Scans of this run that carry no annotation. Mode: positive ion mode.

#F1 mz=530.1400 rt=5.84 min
507.1180:26 489.1122:12 425.0805:5 379.1189:5 369.0171:4 351.0060:4 318.7173:4 216.7452:4 83.0492:100 55.0545:2

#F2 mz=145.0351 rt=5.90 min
145.0351:7 122.0191:100 121.9660:60 104.0085:3 103.9554:7 100.0214:21 97.0076:6 90.0195:10 84.9598:3 81.0144:19 80.0157:1 72.0091:3 62.9294:10 60.9580:2

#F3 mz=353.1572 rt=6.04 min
353.1565:100 346.8691:2 288.9269:2 266.9101:7 248.8997:14 218.1140:2 113.0993:2 80.9479:2 58.0228:1

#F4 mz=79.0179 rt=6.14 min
79.0213:100 63.9980:69 62.9902:2 62.0189:4 61.0110:25 56.9652:5 53.0024:1 52.0186:4

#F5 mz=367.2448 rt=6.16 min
367.2444:100 349.8151:6 231.9170:6 228.1508:7 90.9768:11

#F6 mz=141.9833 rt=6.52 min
118.9673:4 102.0337:2 97.0284:1 88.0232:46 79.0180:100 70.0128:20 61.0075:2 60.9580:1 56.9652:8

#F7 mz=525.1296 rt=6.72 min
323.0542:3 290.0708:4 289.0667:100 273.0692:10 263.0512:77 220.1378:3 217.0648:4 217.0455:4 204.0850:3 203.0813:96 139.0863:4 131.0638:5 128.0524:3 126.0369:6

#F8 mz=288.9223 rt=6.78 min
242.9067:26 224.8964:18 220.9346:24 218.1545:5 200.1427:9 167.1435:7 106.0861:4 90.9766:100 84.9597:5

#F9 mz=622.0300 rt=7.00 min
622.0275:100 540.0060:9 393.9709:8 351.9610:6 331.9531:9 292.9222:7 289.9416:7 274.9321:6 269.9365:7 247.9321:8 245.9375:15 204.9742:6 125.9914:23 65.0201:6

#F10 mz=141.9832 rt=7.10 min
118.9672:7 102.0336:2 97.0283:2 88.0231:45 79.0179:100 70.0128:21 61.0075:1 59.9306:1 56.9652:9

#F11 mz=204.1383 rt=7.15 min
204.1384:57 189.1152:2 163.0980:5 163.0501:5 154.9898:20 139.9820:2 139.9674:2 131.9741:52 122.0712:2 121.9570:2 113.9636:100 106.0648:1 90.9474:1 72.9371:7

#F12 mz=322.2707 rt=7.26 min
322.2712:100 300.1244:2 276.8527:3 258.2220:2 198.1278:32 181.1010:9 91.0542:81 83.1047:2 82.9449:2 69.0690:2 53.9359:2

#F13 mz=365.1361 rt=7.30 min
365.1354:100 359.3890:6 318.9258:9 224.9397:23 206.9281:46 197.8688:6 188.9184:6 174.8089:5 119.0550:6 57.9209:5 54.9867:4

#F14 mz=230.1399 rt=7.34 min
230.1416:100 148.0871:28 143.9787:6

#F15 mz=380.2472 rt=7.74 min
362.2413:6 357.2314:54 340.2233:9 339.2200:100 339.1586:10 331.6619:5 321.2097:46 231.8813:5 81.0698:5 65.9619:4 63.9189:4 61.0612:4

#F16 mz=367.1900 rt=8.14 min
344.1722:18 339.1658:24 321.1566:76 303.1456:100 191.0215:18 189.0054:60 177.0054:37 174.9898:57 173.0104:53 170.9946:18 158.9951:30 130.9999:21 116.9842:18 116.9718:40

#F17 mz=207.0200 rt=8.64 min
207.0172:2 184.0012:12 165.9907:7 165.1134:2 156.9905:10 143.9967:2 142.9749:1 138.9798:1 133.9744:33 116.9722:4 115.9639:100 113.9635:1 84.9596:5 84.9458:1

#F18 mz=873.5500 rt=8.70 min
353.3046:2 310.2812:30 309.2780:100 177.1125:2 133.0857:22 97.1009:2 95.0856:2 93.0699:1 90.0631:2 89.0597:38 87.0440:3 83.0854:2 81.0699:2 69.0701:4

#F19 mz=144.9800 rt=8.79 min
144.9819:12 121.9660:100 120.9647:2 103.9554:12 80.9394:1 71.0494:2 62.9294:17

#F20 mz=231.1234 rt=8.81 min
231.1201:100 214.0947:8 190.0966:41 190.0589:9 189.1136:62 188.1175:9 181.8141:6 172.0864:9 150.0663:8 149.0820:35 149.0715:21 148.0868:35 120.0800:6 58.0656:6

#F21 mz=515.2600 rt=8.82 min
515.2613:100 466.4849:6 419.2346:7 387.9314:6 363.1719:28 307.1086:24 251.0457:7 142.9387:10 90.9764:49 57.0704:4

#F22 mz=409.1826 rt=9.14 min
378.7074:6 348.9625:6 280.3168:6 204.0875:27 184.8880:7 172.1150:100 156.1376:11 131.9896:6 116.0527:99 59.9905:9 57.0703:79 51.0367:4

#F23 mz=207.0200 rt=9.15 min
207.0174:3 184.0014:13 165.9908:8 165.1135:2 156.9906:11 142.9747:1 138.9800:2 133.9745:33 116.9723:4 115.9640:100

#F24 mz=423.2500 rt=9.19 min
377.2191:53 359.2086:94 341.1981:33 203.0210:39 189.0054:100 187.0261:26 185.0103:25 177.0055:57 174.9898:77 173.0104:63 158.9947:32 131.0001:24 116.9844:29 116.9718:30

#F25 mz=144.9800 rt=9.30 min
144.9819:13 122.9694:1 121.9660:100 120.9648:2 103.9554:12 62.9294:17

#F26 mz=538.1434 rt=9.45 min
361.4102:4 300.0618:6 299.3055:6 299.0927:7 299.0607:100 283.2827:5 282.2785:51 281.2949:15 281.0498:14 227.0213:5 225.0432:39 223.0634:76 167.0546:8 91.0571:5

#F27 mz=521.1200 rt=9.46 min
481.2849:37 300.0606:17 299.0609:100 281.0502:14 264.2686:23 239.0949:4 227.0213:10 226.0434:5 225.0425:57 223.0633:65 177.0544:15 167.0552:6 149.0449:3 91.0573:14

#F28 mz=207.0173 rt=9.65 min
207.0175:3 184.0013:14 166.0974:1 165.9907:8 165.1134:4 156.9906:12 148.0868:2 142.9747:1 138.9798:2 133.9745:34 124.0868:1 116.9724:3 115.9639:100

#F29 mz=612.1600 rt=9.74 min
356.0693:4 355.0690:36 300.0616:10 299.2214:11 299.0609:100 297.0813:16 285.0082:17 281.0495:11 227.0211:7 225.0426:34 224.0639:3 223.0634:39 91.0571:24 73.0470:10

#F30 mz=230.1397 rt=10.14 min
230.1426:100 189.1136:22 189.0490:6 188.9788:10 167.2056:6 165.9621:75 148.0869:37 144.9889:8 137.9679:9 136.9598:27 121.9724:8 120.9646:10 119.9570:30 118.9493:50

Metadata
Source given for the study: food fermentation metagenome
MS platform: Q Exactive
Preparation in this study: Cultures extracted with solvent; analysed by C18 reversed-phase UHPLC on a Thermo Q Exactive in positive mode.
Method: C18 RP-UHPLC positive, Q Exactive
Project: cheese cultures - Jan 2018
